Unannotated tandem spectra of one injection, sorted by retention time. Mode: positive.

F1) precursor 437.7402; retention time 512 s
148.0975 = 1
159.0634 = 1
169.0271 = 1
196.1092 = 2
207.1005 = 3
210.1004 = 1
210.1277 = 4
211.1346 = 100
212.1367 = 15
234.0912 = 5
235.0981 = 46
236.1036 = 8
237.1077 = 4
263.0832 = 2
278.1522 = 2
345.1691 = 2
379.1517 = 1
380.1469 = 4
381.1529 = 1

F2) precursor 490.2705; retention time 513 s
113.0041 = 1
166.0520 = 1
166.0770 = 1
171.1257 = 1
181.0896 = 2
182.0965 = 2
193.0059 = 1
195.1044 = 3
196.1120 = 12
197.1176 = 100
198.1206 = 16
214.0457 = 1
214.1154 = 2
221.1176 = 2
235.1343 = 2
236.9840 = 1
255.0640 = 2
264.9437 = 1
326.1770 = 3
332.8832 = 1
348.2146 = 1
364.6790 = 1
370.1752 = 1
391.3015 = 1
436.2487 = 5
437.2582 = 3
438.2551 = 1
487.3248 = 1

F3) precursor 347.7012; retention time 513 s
149.0398 = 5
182.0991 = 8
186.1177 = 5
195.1156 = 6
196.1154 = 20
197.1180 = 100
199.1184 = 5
210.1271 = 7
211.1305 = 64
247.0695 = 5
285.7859 = 5
294.9507 = 8
314.1696 = 5
315.2052 = 6
330.1471 = 5
343.1501 = 5

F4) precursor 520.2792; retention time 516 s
95.0871 = 4
101.0713 = 6
114.0906 = 5
136.9853 = 4
139.9975 = 4
149.1344 = 4
158.9626 = 4
168.0345 = 4
181.0847 = 5
192.9899 = 4
210.1281 = 11
211.1333 = 100
211.1773 = 7
211.2378 = 4
212.1384 = 16
213.1441 = 4
221.1388 = 6
238.9374 = 5
247.9797 = 5
252.0528 = 4
277.2318 = 5
308.2414 = 4
312.2386 = 4
342.1785 = 4
350.3791 = 5
472.1964 = 4
507.8457 = 5

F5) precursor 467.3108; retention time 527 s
85.1062 = 7
90.9799 = 6
97.1043 = 7
98.9858 = 44
123.1170 = 6
127.0164 = 19
155.0112 = 63
156.0118 = 15
158.9799 = 6
177.0112 = 8
183.0408 = 71
197.0474 = 9
201.0547 = 26
212.0164 = 6
218.0949 = 8
257.0726 = 6
265.8576 = 5
275.8591 = 8
278.1151 = 5
305.1814 = 6
319.2262 = 5
329.7999 = 6
335.1436 = 5
341.3041 = 100
342.3031 = 26
351.2056 = 6
355.9813 = 6
424.2217 = 6

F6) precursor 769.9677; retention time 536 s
126.0561 = 30
138.0526 = 12
144.0675 = 22
151.1095 = 8
168.0723 = 8
168.1160 = 6
178.1029 = 6
184.0744 = 14
186.0719 = 36
186.0994 = 10
187.0820 = 8
189.0173 = 6
204.0847 = 57
206.0891 = 8
264.2666 = 100
265.2725 = 18
270.0674 = 7
279.2308 = 6
282.2816 = 18
285.1699 = 5
302.2948 = 5
350.7036 = 6
359.2235 = 6
365.1434 = 7
402.2099 = 6
407.2899 = 5
417.2897 = 5
430.7422 = 6
472.7324 = 6
587.4947 = 5
610.5943 = 9
612.6160 = 7
628.6065 = 16
629.6026 = 8
630.6049 = 7
634.2475 = 7

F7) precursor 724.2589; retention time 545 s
109.0987 = 3
138.0676 = 3
140.0641 = 3
167.1062 = 3
176.0726 = 4
184.0756 = 6
185.0745 = 3
221.1273 = 3
244.9611 = 3
263.8370 = 3
268.9538 = 2
284.9194 = 3
313.2708 = 3
329.7673 = 3
339.9131 = 4
379.0632 = 3
400.3241 = 2
432.3815 = 2
433.1194 = 3
453.1364 = 3
479.2161 = 2
549.2249 = 6
590.8019 = 3
627.1882 = 3
629.1743 = 5
667.2026 = 6
668.2127 = 3
668.5260 = 2
669.1889 = 7
683.2330 = 100
684.2311 = 39
685.2322 = 58
686.2264 = 11
701.2506 = 3
703.2195 = 3
722.4975 = 3

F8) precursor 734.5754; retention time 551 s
86.0628 = 4
86.0977 = 3
97.1031 = 3
184.0726 = 41
185.0748 = 3
196.9152 = 3
219.1631 = 3
247.2373 = 3
249.2512 = 3
253.2703 = 3
264.2689 = 22
265.2588 = 16
266.2510 = 4
272.2581 = 17
282.2782 = 68
283.2820 = 17
284.2869 = 3
300.2888 = 29
301.2912 = 6
314.2782 = 3
318.3003 = 5
344.2787 = 5
367.8440 = 4
506.4831 = 3
518.4893 = 5
524.5048 = 3
536.5011 = 17
537.5110 = 7
551.3766 = 3
554.5134 = 100
554.6879 = 3
555.5177 = 54
556.5167 = 8
572.5264 = 19
573.5288 = 12
628.2202 = 3

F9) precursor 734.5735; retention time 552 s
109.1035 = 6
146.9074 = 4
155.0867 = 7
184.0736 = 100
185.0752 = 16
197.0837 = 5
199.1567 = 5
204.0881 = 5
231.0271 = 4
264.2685 = 8
265.2691 = 5
266.2777 = 6
270.2782 = 5
272.2600 = 5
282.2829 = 6
283.2813 = 8
300.2949 = 7
300.7816 = 5
334.2171 = 6
339.0462 = 6
460.5005 = 4
491.9511 = 4
492.7545 = 7
505.6705 = 5
506.4934 = 5
554.5173 = 18
555.5184 = 6
560.3501 = 4
570.5936 = 5
572.5285 = 6
573.5353 = 7
731.4929 = 5

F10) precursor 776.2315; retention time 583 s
149.0704 = 6
157.1066 = 5
167.0561 = 21
184.0732 = 7
223.0613 = 24
225.0436 = 21
231.0589 = 5
239.0905 = 8
266.9933 = 6
268.9770 = 5
281.0531 = 12
283.0309 = 5
285.0117 = 24
286.0083 = 7
297.0840 = 8
299.0619 = 43
300.0612 = 12
301.0736 = 7
303.0188 = 12
341.0157 = 10
355.0675 = 100
356.0727 = 14
357.0694 = 11
358.0643 = 8
359.0270 = 30
360.0292 = 15
361.0269 = 11
371.1009 = 22
372.1013 = 19
373.0789 = 10
374.0795 = 9
415.0339 = 5
429.0887 = 15
430.0803 = 5
503.1206 = 6
705.4848 = 6

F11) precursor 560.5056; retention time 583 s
110.0691 = 3
119.1067 = 3
184.8894 = 5
209.0762 = 3
225.0936 = 3
240.9616 = 3
247.2182 = 3
250.2550 = 6
262.2515 = 100
263.2555 = 23
264.2604 = 4
280.2637 = 11
281.2780 = 4
282.9777 = 3
329.2289 = 3
336.9490 = 3
391.3191 = 3
400.1828 = 3
457.4637 = 2
542.5019 = 8

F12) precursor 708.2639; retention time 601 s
184.0739 = 3
184.8843 = 2
198.8663 = 2
219.0810 = 2
279.2818 = 2
313.2681 = 2
315.0600 = 2
317.0371 = 4
319.0366 = 3
333.0624 = 3
370.8929 = 2
387.1918 = 2
433.1204 = 6
434.1320 = 2
435.1155 = 2
445.0388 = 2
462.0740 = 2
477.1545 = 2
481.0843 = 2
546.6560 = 2
595.1487 = 2
611.1633 = 2
651.1989 = 13
652.1978 = 5
653.1984 = 7
654.2142 = 3
667.2372 = 100
667.7380 = 6
668.2397 = 60
669.2337 = 67
670.2373 = 14
671.2078 = 8
685.2476 = 6
686.2369 = 2
687.2511 = 5
708.2562 = 6

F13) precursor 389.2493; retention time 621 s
121.1010 = 5
162.0016 = 5
162.9081 = 6
163.0855 = 5
176.0604 = 7
251.1184 = 9
387.1888 = 5
387.2380 = 16
389.2507 = 100

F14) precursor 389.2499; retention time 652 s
125.0940 = 6
133.9722 = 5
158.8654 = 6
164.0314 = 7
245.0724 = 6
387.2331 = 40
387.2679 = 17
389.2492 = 100

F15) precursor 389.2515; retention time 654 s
235.9697 = 8
243.1160 = 5
299.2046 = 6
344.2510 = 7
387.2296 = 19
387.2681 = 16
389.2520 = 100

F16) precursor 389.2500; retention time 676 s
135.0008 = 5
140.8991 = 5
157.0691 = 5
211.9966 = 5
214.0880 = 5
214.9943 = 5
220.0131 = 5
229.1040 = 5
387.2344 = 33
387.2663 = 21
389.2495 = 100

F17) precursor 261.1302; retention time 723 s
95.0873 = 7
122.1086 = 5
144.0806 = 8
147.0878 = 4
152.1147 = 6
162.0480 = 5
162.0890 = 5
164.1072 = 10
174.1017 = 4
176.1380 = 7
202.8715 = 4
203.1219 = 4
204.0488 = 4
206.1176 = 9
218.1260 = 5
235.1861 = 5
261.1324 = 100

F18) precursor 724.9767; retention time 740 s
105.0721 = 2
186.1266 = 2
214.9159 = 2
230.8898 = 2
232.9250 = 2
235.1179 = 2
248.8989 = 2
250.9374 = 1
264.9339 = 1
442.2918 = 1
517.9075 = 1
561.0027 = 2
562.0016 = 2
582.0226 = 9
583.0208 = 2
599.3473 = 1
602.0190 = 7
619.9326 = 3
620.3351 = 2
622.0184 = 2
637.9420 = 2
639.9518 = 3
661.9391 = 2
663.9642 = 3
681.9570 = 8
683.9562 = 15
684.9505 = 3
685.9537 = 8
701.9618 = 100
702.9653 = 13
703.9584 = 37
704.9627 = 5
711.9573 = 10
713.9617 = 5
721.9766 = 2
724.9758 = 5

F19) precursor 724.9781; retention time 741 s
102.0549 = 3
110.0728 = 2
129.1018 = 2
166.0618 = 2
488.3108 = 2
540.0188 = 4
560.9943 = 4
562.0090 = 3
582.0162 = 10
599.9301 = 4
602.0133 = 9
607.7981 = 2
620.9199 = 2
622.0311 = 3
637.3440 = 2
639.9438 = 4
648.6500 = 2
661.9591 = 2
663.9495 = 3
669.6362 = 2
681.9567 = 12
682.1132 = 3
683.9566 = 20
684.9545 = 2
685.9408 = 12
686.9434 = 2
701.9627 = 100
702.0429 = 2
702.9606 = 21
703.0368 = 3
703.9583 = 44
704.9634 = 5
711.9589 = 18
712.9553 = 4
713.9497 = 9
724.9866 = 3

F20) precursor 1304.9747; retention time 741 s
95.0882 = 1
100.0600 = 1
101.0701 = 1
159.0897 = 2
159.9647 = 1
185.1646 = 1
189.0846 = 2
204.0853 = 1
248.8937 = 1
282.1265 = 1
618.1964 = 2
622.0255 = 2
681.9594 = 3
683.9490 = 19
684.9510 = 2
685.9494 = 7
686.9889 = 1
687.0600 = 1
701.9612 = 100
702.1487 = 1
702.9659 = 12
703.9597 = 37
704.0978 = 1
704.9587 = 4
711.9592 = 10
712.9749 = 2
713.9560 = 4
810.9022 = 1
961.1653 = 1
966.4036 = 2
1116.3914 = 1
1196.2321 = 2
1274.8597 = 2
1298.4347 = 2
1298.9962 = 2
1304.9736 = 18

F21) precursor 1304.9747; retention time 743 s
129.1167 = 1
202.1164 = 1
246.8750 = 2
253.8970 = 1
297.9020 = 1
332.1889 = 1
400.1236 = 1
429.7291 = 1
435.7105 = 1
479.6706 = 1
644.0087 = 1
647.9633 = 1
661.9552 = 1
664.9564 = 2
681.9490 = 4
683.9486 = 16
684.0474 = 1
684.9492 = 3
685.9530 = 6
686.9515 = 3
701.8879 = 2
701.9620 = 100
702.9603 = 10
703.9591 = 45
704.9597 = 3
711.9611 = 11
712.1273 = 1
712.9540 = 2
713.9459 = 5
714.9626 = 2
967.8568 = 1
986.8714 = 2
1090.4762 = 2
1113.5576 = 1
1302.4579 = 1
1304.9664 = 15

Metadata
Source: Mus musculus
Instrument: impact
Method: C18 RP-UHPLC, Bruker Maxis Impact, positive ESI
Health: healthy
Material: caecum tissue
Extract: methanol-water (1:1)
Study: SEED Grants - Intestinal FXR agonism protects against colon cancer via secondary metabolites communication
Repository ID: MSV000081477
